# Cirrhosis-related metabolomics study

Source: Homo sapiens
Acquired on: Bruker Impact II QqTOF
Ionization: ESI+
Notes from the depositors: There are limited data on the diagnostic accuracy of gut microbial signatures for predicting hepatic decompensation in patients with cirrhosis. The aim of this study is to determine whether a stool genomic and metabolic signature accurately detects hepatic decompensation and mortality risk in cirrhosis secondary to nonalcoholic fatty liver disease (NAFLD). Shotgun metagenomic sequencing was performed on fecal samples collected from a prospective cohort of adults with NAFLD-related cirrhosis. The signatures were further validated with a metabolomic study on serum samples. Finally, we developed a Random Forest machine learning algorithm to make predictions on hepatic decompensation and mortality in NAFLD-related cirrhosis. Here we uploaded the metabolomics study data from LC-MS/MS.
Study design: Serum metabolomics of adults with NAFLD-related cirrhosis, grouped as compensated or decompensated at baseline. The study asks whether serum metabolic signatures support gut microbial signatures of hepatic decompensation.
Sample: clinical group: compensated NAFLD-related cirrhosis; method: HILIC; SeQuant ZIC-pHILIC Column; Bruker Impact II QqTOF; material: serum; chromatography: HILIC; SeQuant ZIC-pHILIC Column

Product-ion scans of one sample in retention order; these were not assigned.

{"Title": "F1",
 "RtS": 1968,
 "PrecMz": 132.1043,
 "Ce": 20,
 "ions": [[86.0969, 100]]}

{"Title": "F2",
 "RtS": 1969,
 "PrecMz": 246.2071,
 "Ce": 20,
 "ions": [[246.2065, 100]]}

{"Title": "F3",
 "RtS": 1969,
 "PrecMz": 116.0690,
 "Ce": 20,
 "ions": [[70.0651, 43], [72.0806, 100]]}

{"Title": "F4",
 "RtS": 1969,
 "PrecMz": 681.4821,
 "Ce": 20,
 "ions": [[607.3911, 16], [663.4556, 100], [664.4592, 49], [665.4609, 15]]}

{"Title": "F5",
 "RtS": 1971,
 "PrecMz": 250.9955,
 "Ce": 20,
 "ions": [[196.9654, 56], [223.9761, 100], [241.9871, 68]]}

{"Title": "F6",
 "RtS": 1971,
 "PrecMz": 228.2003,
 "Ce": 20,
 "ions": [[95.0855, 100], [109.1003, 53]]}

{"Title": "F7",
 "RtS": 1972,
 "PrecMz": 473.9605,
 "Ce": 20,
 "ions": [[464.9617, 82], [473.9558, 100]]}

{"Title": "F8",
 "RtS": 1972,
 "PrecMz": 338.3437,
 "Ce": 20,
 "ions": [[338.3404, 100]]}

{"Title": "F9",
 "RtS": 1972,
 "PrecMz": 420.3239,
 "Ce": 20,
 "ions": [[171.1384, 100]]}

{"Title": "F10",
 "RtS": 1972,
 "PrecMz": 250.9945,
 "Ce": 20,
 "ions": [[196.9664, 62], [223.9766, 100], [241.9888, 90]]}

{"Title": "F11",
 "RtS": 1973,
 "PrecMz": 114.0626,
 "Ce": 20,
 "ions": [[70.0656, 100], [114.0660, 61]]}

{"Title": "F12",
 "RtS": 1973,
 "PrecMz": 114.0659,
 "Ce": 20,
 "ions": [[70.0661, 86], [114.0670, 100]]}

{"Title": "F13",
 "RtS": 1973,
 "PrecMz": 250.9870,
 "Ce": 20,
 "ions": [[196.9662, 61], [223.9766, 100], [241.9869, 79], [250.9870, 65]]}

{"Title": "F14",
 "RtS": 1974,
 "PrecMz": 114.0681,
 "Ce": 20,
 "ions": [[70.0651, 100], [114.0660, 92]]}

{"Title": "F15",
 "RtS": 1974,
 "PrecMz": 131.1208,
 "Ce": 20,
 "ions": [[86.0969, 100]]}

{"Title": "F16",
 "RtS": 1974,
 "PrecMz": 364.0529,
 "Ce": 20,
 "ions": [[114.0670, 100]]}

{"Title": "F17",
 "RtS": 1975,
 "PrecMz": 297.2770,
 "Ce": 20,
 "ions": [[87.0454, 100], [283.2622, 76]]}

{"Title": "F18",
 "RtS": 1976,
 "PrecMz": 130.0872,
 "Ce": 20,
 "ions": [[86.0965, 100], [89.0712, 26]]}

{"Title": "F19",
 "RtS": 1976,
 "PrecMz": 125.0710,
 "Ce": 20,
 "ions": [[125.0714, 100]]}

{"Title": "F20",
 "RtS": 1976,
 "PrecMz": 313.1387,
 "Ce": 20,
 "ions": [[91.0541, 100], [149.0247, 47], [297.2774, 43]]}

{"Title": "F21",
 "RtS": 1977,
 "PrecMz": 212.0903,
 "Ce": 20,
 "ions": [[212.0939, 100]]}

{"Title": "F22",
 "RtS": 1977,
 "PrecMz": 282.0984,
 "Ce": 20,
 "ions": [[282.0992, 100]]}

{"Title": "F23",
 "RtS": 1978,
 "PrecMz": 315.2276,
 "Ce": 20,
 "ions": [[91.0542, 100], [149.0240, 38], [297.2757, 33]]}

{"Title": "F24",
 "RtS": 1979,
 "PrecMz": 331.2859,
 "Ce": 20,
 "ions": [[91.0546, 100], [149.0241, 53]]}

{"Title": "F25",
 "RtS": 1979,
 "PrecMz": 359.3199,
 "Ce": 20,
 "ions": [[163.0761, 100]]}

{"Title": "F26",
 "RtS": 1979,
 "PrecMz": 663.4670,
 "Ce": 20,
 "ions": [[663.4598, 100]]}

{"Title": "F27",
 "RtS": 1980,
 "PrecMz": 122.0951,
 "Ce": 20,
 "ions": [[122.0974, 100]]}

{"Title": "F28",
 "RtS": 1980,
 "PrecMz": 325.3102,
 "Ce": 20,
 "ions": [[311.2954, 100]]}

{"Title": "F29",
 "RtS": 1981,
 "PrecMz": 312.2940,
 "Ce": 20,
 "ions": [[91.0542, 100], [149.0243, 26]]}

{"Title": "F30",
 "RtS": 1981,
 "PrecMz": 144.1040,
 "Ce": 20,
 "ions": [[98.0978, 100]]}

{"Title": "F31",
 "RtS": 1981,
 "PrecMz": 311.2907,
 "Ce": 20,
 "ions": [[91.0539, 100], [149.0251, 34]]}

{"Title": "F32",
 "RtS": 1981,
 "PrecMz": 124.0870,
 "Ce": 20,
 "ions": [[122.0973, 100]]}

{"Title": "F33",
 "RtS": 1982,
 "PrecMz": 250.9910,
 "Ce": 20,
 "ions": [[196.9659, 62], [223.9776, 100], [241.9863, 100], [250.9877, 58]]}

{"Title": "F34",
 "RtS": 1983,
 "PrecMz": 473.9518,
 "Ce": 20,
 "ions": [[464.9577, 100]]}

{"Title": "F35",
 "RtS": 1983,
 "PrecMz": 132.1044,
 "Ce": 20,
 "ions": [[86.0964, 100], [89.0710, 36]]}

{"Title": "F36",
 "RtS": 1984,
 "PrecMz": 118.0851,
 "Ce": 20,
 "ions": [[70.0653, 14], [72.0809, 100]]}

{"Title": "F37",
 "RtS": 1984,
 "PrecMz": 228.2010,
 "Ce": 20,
 "ions": [[81.0704, 90], [83.0858, 57], [95.0856, 100], [109.1016, 55]]}

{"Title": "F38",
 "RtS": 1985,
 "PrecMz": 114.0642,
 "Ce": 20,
 "ions": [[70.0654, 100], [114.0668, 93]]}

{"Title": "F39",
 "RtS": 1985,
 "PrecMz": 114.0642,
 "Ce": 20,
 "ions": [[70.0650, 76], [114.0668, 100]]}

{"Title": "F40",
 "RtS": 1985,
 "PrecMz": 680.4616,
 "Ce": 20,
 "ions": [[607.3956, 18], [608.3979, 8], [663.4553, 100], [664.4584, 49], [665.4676, 12]]}

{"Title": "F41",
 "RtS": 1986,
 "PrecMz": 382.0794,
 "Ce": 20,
 "ions": [[132.1037, 100]]}

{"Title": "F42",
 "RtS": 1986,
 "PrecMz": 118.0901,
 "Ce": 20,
 "ions": [[72.0808, 100]]}

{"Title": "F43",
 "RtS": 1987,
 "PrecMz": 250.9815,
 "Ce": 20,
 "ions": [[196.9664, 59], [223.9752, 91], [241.9868, 100]]}

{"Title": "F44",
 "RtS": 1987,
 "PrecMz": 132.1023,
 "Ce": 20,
 "ions": [[86.0965, 100]]}

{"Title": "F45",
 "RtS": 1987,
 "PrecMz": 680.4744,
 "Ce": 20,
 "ions": [[607.3928, 17], [663.4556, 100], [664.4610, 62], [665.4554, 11]]}

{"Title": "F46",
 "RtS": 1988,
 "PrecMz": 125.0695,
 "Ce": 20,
 "ions": [[84.0437, 96], [125.0733, 100]]}

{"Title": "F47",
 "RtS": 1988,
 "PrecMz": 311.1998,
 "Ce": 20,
 "ions": [[91.0543, 100], [149.0242, 33], [311.1998, 41]]}

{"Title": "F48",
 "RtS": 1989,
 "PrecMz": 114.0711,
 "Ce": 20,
 "ions": [[70.0649, 100], [114.0675, 71]]}

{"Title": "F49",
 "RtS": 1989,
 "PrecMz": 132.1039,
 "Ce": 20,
 "ions": [[86.0963, 100]]}

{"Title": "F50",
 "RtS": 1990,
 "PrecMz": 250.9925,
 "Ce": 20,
 "ions": [[196.9666, 69], [223.9769, 100], [241.9874, 82]]}

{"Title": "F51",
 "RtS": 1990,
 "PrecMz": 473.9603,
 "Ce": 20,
 "ions": [[114.0670, 48], [464.9522, 56], [473.9575, 100]]}

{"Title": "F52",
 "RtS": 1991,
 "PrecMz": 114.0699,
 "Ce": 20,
 "ions": [[70.0649, 100], [114.0673, 78]]}

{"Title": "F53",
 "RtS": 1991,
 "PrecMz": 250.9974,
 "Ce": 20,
 "ions": [[196.9659, 51], [223.9770, 100], [241.9864, 87]]}

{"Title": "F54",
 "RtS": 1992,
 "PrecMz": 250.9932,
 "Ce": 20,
 "ions": [[196.9661, 75], [223.9773, 92], [241.9868, 100]]}

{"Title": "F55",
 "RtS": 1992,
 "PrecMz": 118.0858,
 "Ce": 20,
 "ions": [[72.0807, 100]]}

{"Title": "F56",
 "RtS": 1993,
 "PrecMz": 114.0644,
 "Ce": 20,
 "ions": [[70.0653, 84], [114.0670, 100]]}

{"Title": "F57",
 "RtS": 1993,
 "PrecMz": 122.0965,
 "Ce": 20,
 "ions": [[122.0969, 100]]}

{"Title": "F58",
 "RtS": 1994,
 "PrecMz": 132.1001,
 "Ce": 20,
 "ions": [[86.0966, 100], [89.0723, 25]]}

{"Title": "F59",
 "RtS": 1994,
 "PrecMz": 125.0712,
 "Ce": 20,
 "ions": [[125.0720, 100]]}

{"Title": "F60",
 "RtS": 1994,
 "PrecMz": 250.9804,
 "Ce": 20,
 "ions": [[196.9659, 83], [223.9771, 100], [241.9870, 93]]}

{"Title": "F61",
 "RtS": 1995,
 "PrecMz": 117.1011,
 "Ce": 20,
 "ions": [[70.0657, 28], [72.0810, 100]]}

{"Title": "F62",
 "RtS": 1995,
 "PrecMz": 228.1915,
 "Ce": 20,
 "ions": [[67.0545, 51], [83.0864, 46], [95.0857, 100]]}

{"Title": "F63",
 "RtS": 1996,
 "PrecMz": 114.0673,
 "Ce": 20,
 "ions": [[70.0650, 100], [114.0665, 96]]}
